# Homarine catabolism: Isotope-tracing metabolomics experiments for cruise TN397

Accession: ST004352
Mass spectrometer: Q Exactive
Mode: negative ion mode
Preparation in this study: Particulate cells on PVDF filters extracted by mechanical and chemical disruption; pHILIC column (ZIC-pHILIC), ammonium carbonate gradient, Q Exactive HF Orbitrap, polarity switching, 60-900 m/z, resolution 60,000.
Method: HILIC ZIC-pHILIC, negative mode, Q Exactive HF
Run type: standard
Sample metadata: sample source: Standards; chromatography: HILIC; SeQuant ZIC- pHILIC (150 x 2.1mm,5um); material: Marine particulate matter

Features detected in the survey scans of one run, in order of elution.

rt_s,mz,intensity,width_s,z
453,168.0331,1.4e5,9,-
453,256.2367,7.5e4,18,-
454,184.0447,7.6e4,15,-
455,355.0649,9.5e4,9,-
456,79.9563,1.1e5,22,-
457,61.0174,3.7e5,6,-
457,170.9964,1.2e5,40,-
458,61.0029,1.1e5,6,-
459,93.0448,6.1e4,12,-
459,149.0826,4.3e4,16,-
460,190.0619,2.4e5,7,-
460,61.0093,7.5e4,7,-
460,147.0485,6.4e4,19,-
460,173.0064,6.0e4,8,-
461,184.0624,1.4e5,19,-
461,155.0356,7.9e4,7,-
461,345.9735,7.7e4,6,-
461,211.0737,7.0e4,8,-
461,196.0626,6.9e4,9,-
461,169.0515,5.4e4,8,-
463,228.0892,1.1e5,18,-
463,146.0546,7.5e4,10,-
463,154.0867,5.4e4,12,-
463,101.0763,7.0e4,6,-
464,103.0934,1.2e5,11,-
464,166.0617,1.0e5,11,-
464,201.0780,1.0e5,26,-
464,88.0030,1.0e5,12,-
464,174.0668,9.6e4,25,-
464,178.0617,6.7e4,22,-
465,89.0134,1.9e5,11,-
465,102.9838,1.7e5,9,-
465,161.0827,1.6e5,7,-
465,84.0273,1.0e5,37,-
465,203.0935,8.1e4,13,-
465,137.0712,7.6e4,8,-
465,94.0037,6.8e4,6,-
465,115.0503,6.6e4,54,-
465,99.0553,6.4e4,15,-
466,61.0359,1.3e5,31,-
